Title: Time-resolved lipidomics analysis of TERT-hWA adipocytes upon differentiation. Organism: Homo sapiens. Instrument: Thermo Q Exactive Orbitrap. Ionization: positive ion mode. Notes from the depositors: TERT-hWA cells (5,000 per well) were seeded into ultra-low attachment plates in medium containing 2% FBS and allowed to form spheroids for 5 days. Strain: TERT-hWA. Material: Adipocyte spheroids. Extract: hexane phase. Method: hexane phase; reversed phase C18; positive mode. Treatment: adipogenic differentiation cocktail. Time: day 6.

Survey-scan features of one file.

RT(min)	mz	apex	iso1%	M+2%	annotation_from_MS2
14.39	832.2411	2.6e6	78	64
14.43	647.4596	8.4e7	47	11
14.43	429.2409	9.2e5	27	-
14.43	701.4097	5.0e5	43	13
14.43	685.4368	4.8e5	48	13
14.43	764.5758	3.2e5	-	-
14.48	780.5934	1.4e6	61	16
14.48	808.6248	7.6e5	56	14
14.48	647.5041	3.8e5	57	-
14.48	351.0997	3.3e5	21	-
14.52	785.5481	8.0e5	58	18
14.52	801.5228	6.9e5	58	19
14.65	868.5888	7.1e5	68	23
14.70	873.5440	4.2e5	67	22
14.79	778.5781	4.7e6	57	-
14.79	783.5332	1.9e6	59	-
14.79	806.6092	1.9e6	58	-
14.79	799.5072	1.2e6	54	-
14.79	761.5512	3.1e5	57	24
14.83	841.6900	3.2e5	60	-
15.01	772.2749	2.9e6	75	58
15.05	593.5990	1.4e6	41	8
15.05	615.5808	7.6e5	39	10
15.05	638.6570	3.5e5	51	-
15.19	739.5858	2.9e5	50	-
15.23	734.6305	3.2e5	47	-	TG 42:3, C45H80O6 [M+NH4]+
15.28	682.5993	3.3e5	46	-	TG 38:1, C41H76O6 [M+NH4]+
15.28	670.6122	3.2e5	45	-
15.36	906.2607	8.5e5	88	78
15.59	393.2992	2.8e5	-	-
15.90	798.6256	5.4e5	56	17
15.90	803.5803	3.7e5	52	-
15.95	751.6246	2.9e6	51	15
15.95	773.6064	1.5e6	53	14
15.95	796.6823	9.9e5	54	17
15.95	733.6137	4.2e5	52	-
15.99	869.7211	4.0e5	59	-
15.99	864.7659	2.9e5	57	-
16.04	846.2937	5.9e5	78	61
16.04	778.5778	3.9e5	52	-
16.04	799.5071	3.7e5	61	-
16.04	783.5335	3.2e5	62	-
16.08	843.7055	2.8e5	61	-
16.22	762.6616	1.1e6	50	16	TG 44:3, C47H84O6 [M+NH4]+
16.22	767.6170	1.0e6	48	12
16.22	783.5910	3.4e5	46	16
16.31	980.2793	5.8e5	94	81
16.35	710.6304	4.7e5	48	-	TG 40:1, C43H80O6 [M+NH4]+
16.35	715.5856	4.2e5	43	-
16.44	529.4626	6.7e5	37	-
16.44	669.5440	4.7e5	43	-
16.44	664.5886	3.0e5	46	-
16.57	736.6462	6.4e5	47	15
16.57	741.6015	5.8e5	46	-
16.93	672.6274	7.2e5	47	12
16.93	650.6455	5.0e5	48	-	Cer 42:1;O2, C42H83NO3 [M+H]+
16.93	724.6459	3.2e5	55	-	TG 41:1, C44H82O6 [M+NH4]+
16.93	729.6013	3.1e5	50	-
17.10	836.6564	4.2e5	72	-
17.15	1054.2981	5.7e5	100	107
17.19	931.6217	6.9e6	66	23
17.19	947.5954	3.6e6	68	29
17.24	926.6667	1.2e7	69	24
17.24	954.6975	3.5e6	69	25
17.24	940.6818	3.5e5	73	-
17.24	1010.7603	3.1e5	73	-
17.28	790.6926	9.8e6	54	16	TG 46:3, C49H88O6 [M+NH4]+
17.32	795.6477	5.9e6	54	15	C49H88O6 [M+Na]+
17.32	811.6216	1.6e6	54	18
17.32	818.7232	8.5e5	60	19
17.37	764.6771	2.6e6	52	16
17.41	769.6325	1.9e6	49	14
17.41	866.7241	5.1e5	58	-	TG 52:7, C55H92O6 [M+NH4]+
17.41	785.6065	5.0e5	52	22
17.41	871.6795	3.7e5	66	22
17.46	738.6617	4.4e5	50	16
17.50	743.6170	3.4e5	53	-
17.55	816.7084	1.1e6	55	-
17.59	821.6639	9.9e5	55	-
17.59	837.6379	3.3e5	52	19
17.68	880.7182	4.6e5	68	-
17.68	885.6729	4.1e5	80	-
17.72	897.6954	8.3e5	65	21	C57H94O6 [M+Na]+
17.72	847.6797	5.8e5	60	-
17.72	913.6694	3.6e5	61	26
17.77	892.7402	7.9e5	67	-	TG 54:8, C57H94O6 [M+NH4]+
17.81	414.2702	7.9e5	-	-
17.81	335.1256	7.5e5	-	-
17.86	804.7087	4.3e5	51	19	TG 47:3, C50H90O6 [M+NH4]+
17.86	809.6638	3.7e5	59	-
17.86	871.6800	2.8e5	65	-	C55H92O6 [M+Na]+
17.90	1128.3178	5.9e5	111	-
17.90	866.7244	2.8e5	-	-	C55H92O6 [M+NH4]+
18.03	413.2667	3.0e6	-	-
18.12	894.7552	1.2e6	59	-
18.12	899.7110	1.1e6	63	24
18.12	915.6851	4.4e5	61	26
18.17	873.6950	1.4e6	59	20
18.17	889.6693	5.3e5	61	-
18.21	868.7396	1.5e6	62	-
18.30	842.7232	8.6e5	53	-	TG 50:5, C53H92O6 [M+NH4]+
18.34	818.7236	4.8e7	56	18
18.34	823.6785	1.9e7	56	16
18.34	846.7534	4.6e6	58	18
18.34	839.6521	4.3e6	58	22
18.34	902.8167	6.2e5	65	19
18.34	832.7389	4.6e5	63	-
18.34	891.6671	4.2e5	59	-
18.34	888.8015	2.9e5	78	-
18.34	874.7845	2.9e5	62	-
18.43	982.7283	6.9e5	85	34
18.48	792.7082	2.3e7	54	16
18.48	822.7423	3.8e5	-	-
18.52	797.6633	1.0e7	53	16
18.52	844.7390	5.6e6	57	-	TG 50:4, C53H94O6 [M+NH4]+
18.52	813.6372	2.4e6	49	21
18.52	876.8010	3.6e5	48	15
18.57	766.6926	2.3e6	52	15	TG 44:1, C47H88O6 [M+NH4]+
18.57	771.6480	1.3e6	48	14	C47H88O6 [M+Na]+
18.57	873.7724	3.1e5	-	-
18.62	849.6946	2.8e6	60	-	C53H94NaO6+
18.62	865.6695	7.7e5	65	24
18.62	787.6222	2.8e5	50	-
18.80	920.7711	9.5e5	65	-
18.80	925.7265	7.3e5	62	-
18.80	941.7006	3.0e5	65	-
18.89	832.7400	1.7e6	58	18
18.89	837.6952	1.2e6	55	17
18.89	853.6690	3.3e5	53	-
18.93	894.7555	1.6e6	67	-
18.93	899.7109	1.3e6	63	-
18.93	915.6849	5.4e5	56	-
18.93	982.7294	4.4e5	73	28
19.02	806.7243	1.2e6	57	16	TG 47:2, C50H92O6 [M+NH4]+
19.02	811.6796	8.7e5	56	15	C50H92O6 [M+Na]+
19.02	891.6846	3.8e5	61	-
19.11	858.7550	3.6e5	60	-	TG 51:4, C54H96O6 [M+NH4]+
19.16	1072.7404	1.9e6	82	34
19.16	927.7417	1.0e6	64	22	C59H100O6 [M+Na]+
19.16	1077.6957	6.9e5	80	35
19.16	569.4339	4.0e5	-	-
19.16	1093.6700	3.7e5	76	38
19.16	1100.7709	3.6e5	75	-
19.16	943.7157	3.5e5	73	32
19.20	731.5984	4.1e5	53	-
19.29	901.7258	2.0e6	65	22
19.29	917.7002	6.3e5	67	98
19.33	896.7698	4.8e6	64	-
19.33	875.7104	1.2e6	64	-
19.38	846.7547	7.5e7	58	19	TG 50:3, C53H96O6 [M+NH4]+
19.38	851.7095	2.1e7	59	18	C53H96O6 [M+Na]+
19.38	874.7832	5.4e6	59	20
19.38	867.6833	4.5e6	58	23
19.38	870.7540	3.8e6	62	-
19.38	930.8481	1.0e6	63	21
19.38	1130.8166	1.0e6	87	35
19.38	860.7688	7.6e5	-	-	C54H102NO6+
19.38	916.8330	4.9e5	68	-
19.38	950.8034	4.6e5	61	18
19.38	902.8157	4.5e5	64	-
19.38	888.8027	3.4e5	61	-
19.42	846.8388	4.7e5	50	-
19.42	846.8222	3.1e5	-	-
19.51	922.7859	1.5e6	63	-	TG 56:7, C59H100O6 [M+NH4]+
19.56	820.7395	1.1e8	57	17	TG 48:2, C51H94O6 [M+NH4]+
19.56	825.6941	2.2e7	55	17
19.56	872.7696	9.4e6	62	-
19.56	849.7689	4.6e6	28	6
19.56	841.6678	4.2e6	54	21
19.56	904.8319	1.3e6	66	22
19.56	890.8171	6.4e5	64	22
19.56	894.6987	4.3e5	-	-
19.56	877.7987	4.2e5	-	-
19.56	549.4875	3.9e5	39	-
19.56	547.4723	3.3e5	23	-
19.56	884.7708	3.1e5	66	-
19.56	863.7900	3.1e5	35	-
19.56	936.8235	2.9e5	54	-
19.60	820.6757	3.4e5	68	-
19.65	877.7257	2.2e6	62	-
19.69	794.7241	1.3e7	56	16
19.74	799.6794	4.1e6	54	16
19.74	815.6537	8.0e5	53	17
19.83	768.7086	7.4e5	51	16
19.83	948.8021	5.2e5	71	-
19.83	773.6640	3.8e5	44	-
19.83	953.7578	2.8e5	74	-
19.92	860.7709	2.7e6	55	20	TG 51:3, C54H98O6 [M+NH4]+
19.92	865.7263	1.4e6	56	18	C54H98O6 [M+Na]+
19.92	881.7006	3.3e5	64	25
19.96	498.9020	9.7e5	10	-
19.96	927.7422	5.4e5	63	-
20.10	834.7558	3.2e6	58	19	TG 49:2, C52H96O6 [M+NH4]+
20.10	839.7111	1.8e6	55	19
20.10	903.7418	1.4e6	63	-
20.10	919.7164	4.6e5	62	-
20.10	855.6853	4.3e5	58	23
20.14	414.2702	7.3e5	14	-
20.14	886.7868	4.8e5	60	-	TG 53:4, C56H100O6 [M+NH4]+
20.14	429.2407	4.1e5	32	-
